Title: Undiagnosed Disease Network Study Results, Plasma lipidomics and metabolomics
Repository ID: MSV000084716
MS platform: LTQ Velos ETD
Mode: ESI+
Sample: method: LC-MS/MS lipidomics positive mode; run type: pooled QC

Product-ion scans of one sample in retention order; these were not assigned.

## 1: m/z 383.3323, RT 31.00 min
95.1260[6]; 123.0673[8]; 135.1104[4]; 137.1775[6]; 157.0895[10]; 163.1444[11]; 183.1836[4]; 193.1912[5]; 197.1727[5]; 209.1992[6]; 213.2487[5]; 223.1673[4]; 225.2187[9]; 237.1899[6]; 239.2232[8]; 247.2837[12]; 251.2440[7]; 253.1017[20]; 257.3189[4]; 269.2158[5]; 271.2817[5]; 281.1658[5]; 285.2782[4]; 295.3170[12]; 301.2786[7]; 309.1972[10]; 321.2518[4]; 323.1870[32]; 325.2312[10]; 327.1377[23]; 339.1186[6]; 341.1949[6]; 347.3083[7]; 355.4271[4]; 365.3079[100]; 366.3957[8]

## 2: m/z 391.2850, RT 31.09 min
71.0952[15]; 111.1523[2]; 113.0840[33]; 114.1414[15]; 149.0186[100]; 150.0049[49]; 157.1757[4]; 162.9458[2]; 166.9798[21]; 168.1306[10]; 195.1681[5]; 251.2973[2]; 260.3193[3]; 261.1544[8]; 262.1312[17]; 279.0760[44]; 280.1357[87]; 303.2420[3]; 304.2117[2]; 307.0934[4]; 329.2145[4]; 331.9991[14]; 333.2073[5]; 334.1223[5]; 346.3241[2]; 348.2307[2]; 349.1814[2]; 350.1268[2]; 351.0506[3]; 356.1745[3]; 357.2171[7]; 373.4450[10]; 374.2360[24]; 375.2535[18]; 384.1468[3]; 391.2820[78]

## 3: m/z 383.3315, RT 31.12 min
81.0873[4]; 107.1187[4]; 123.0934[7]; 137.0800[8]; 157.1749[10]; 163.1781[8]; 171.1819[4]; 179.1292[5]; 195.2040[5]; 197.1017[4]; 201.1741[4]; 211.1734[4]; 219.2244[4]; 223.0986[4]; 225.2221[5]; 239.2710[7]; 245.2242[4]; 247.2834[13]; 251.1061[5]; 253.1767[18]; 267.1321[5]; 271.2854[7]; 281.2202[6]; 295.1444[11]; 301.3572[8]; 309.2478[7]; 323.1431[23]; 324.2986[4]; 325.2373[10]; 327.1446[19]; 337.3096[7]; 339.3455[4]; 341.3531[6]; 347.2098[6]; 365.2933[100]; 366.3018[6]

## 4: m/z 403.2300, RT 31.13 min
283.2642[100]; 284.2675[20]; 313.3019[1]; 384.2297[5]; 385.2329[2]

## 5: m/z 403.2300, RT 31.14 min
255.1728[2]; 271.0272[1]; 273.1678[1]; 283.2900[100]; 284.2985[27]; 313.3146[1]; 315.1666[1]; 329.1192[31]; 343.1309[4]; 345.1351[2]; 359.2216[1]; 361.2702[3]; 367.3793[2]; 384.3487[5]; 385.3123[15]; 386.2209[3]

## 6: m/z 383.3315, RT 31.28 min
81.0995[1]; 123.1327[1]; 135.1684[1]; 137.0771[1]; 157.1392[2]; 165.1691[1]; 183.2146[1]; 191.2180[1]; 193.2381[1]; 195.1315[1]; 197.1609[1]; 211.2145[1]; 213.1216[1]; 223.2000[1]; 225.2383[1]; 239.1896[1]; 243.3076[1]; 245.2355[1]; 251.1472[1]; 253.1047[3]; 269.2475[1]; 271.1862[1]; 281.2057[1]; 283.3471[1]; 295.2266[2]; 301.3102[1]; 309.1731[1]; 323.3051[4]; 325.2081[2]; 327.0777[4]; 337.2311[1]; 341.3152[1]; 347.2923[1]; 365.2556[17]; 366.1676[2]; 383.3355[100]

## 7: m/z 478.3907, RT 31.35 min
291.2354[5]; 319.3375[4]; 335.2639[4]; 337.4084[10]; 345.3594[4]; 347.2744[4]; 348.3420[8]; 357.1499[4]; 361.3676[6]; 363.2668[4]; 365.2378[10]; 389.3517[5]; 391.2892[12]; 393.0633[19]; 397.2396[5]; 404.3134[7]; 415.4565[8]; 416.2569[6]; 417.4343[13]; 418.2202[27]; 419.1714[35]; 420.3710[13]; 421.2546[23]; 432.7340[5]; 434.3351[10]; 435.2535[7]; 436.3352[5]; 437.1770[9]; 441.1124[5]; 442.3112[13]; 443.2260[24]; 449.3158[4]; 459.5105[19]; 460.4063[71]; 461.3452[100]; 469.4505[9]

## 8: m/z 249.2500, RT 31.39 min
118.1200[30]; 132.1084[100]; 132.8593[1]; 161.1685[1]; 189.1850[2]; 191.1606[1]; 203.2520[2]; 205.1934[1]; 207.0816[2]; 221.1860[1]; 231.2168[10]

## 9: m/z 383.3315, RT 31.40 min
107.0822[5]; 123.1440[8]; 137.1294[9]; 157.0831[15]; 175.0895[5]; 197.2035[5]; 199.1900[5]; 209.1281[6]; 211.2098[6]; 213.2526[5]; 225.2514[6]; 227.1859[4]; 239.2185[9]; 247.3039[13]; 251.2684[6]; 253.2647[18]; 265.1587[6]; 267.1581[6]; 271.2726[8]; 281.0366[6]; 295.1714[16]; 301.2894[10]; 309.2368[7]; 311.2508[6]; 323.2016[28]; 324.2191[4]; 325.2878[14]; 327.1675[21]; 337.3759[10]; 339.2027[5]; 341.2845[5]; 347.2890[6]; 355.4231[5]; 364.6502[7]; 365.3476[100]; 366.2572[11]

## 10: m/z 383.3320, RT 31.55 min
81.0713[1]; 107.1132[1]; 123.0253[1]; 135.1265[1]; 137.1023[1]; 157.0777[2]; 163.1565[2]; 165.1945[1]; 179.1119[1]; 183.1807[1]; 191.1694[1]; 211.1252[1]; 223.0954[1]; 239.1589[1]; 247.2180[3]; 251.1343[1]; 253.1669[2]; 257.1979[1]; 267.1620[1]; 269.2155[1]; 271.1580[1]; 281.2259[1]; 295.2012[2]; 301.2393[1]; 309.2501[1]; 311.2220[1]; 323.1475[4]; 325.0893[2]; 327.0494[3]; 337.2254[1]; 339.2133[1]; 341.1512[1]; 347.2393[1]; 365.2417[16]; 366.1724[1]; 383.3331[100]

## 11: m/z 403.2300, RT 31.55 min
283.2642[100]; 284.2676[21]; 313.3015[1]; 384.2296[5]; 385.2341[2]

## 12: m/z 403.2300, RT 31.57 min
255.0791[1]; 269.2169[2]; 271.1760[1]; 273.1492[3]; 283.2918[100]; 284.2514[27]; 291.0967[1]; 311.3621[1]; 313.3097[2]; 327.3238[1]; 329.1151[31]; 343.1375[5]; 345.0218[2]; 357.2412[2]; 359.2039[1]; 361.2475[3]; 367.3050[1]; 384.3906[6]; 385.2768[14]; 386.2129[4]
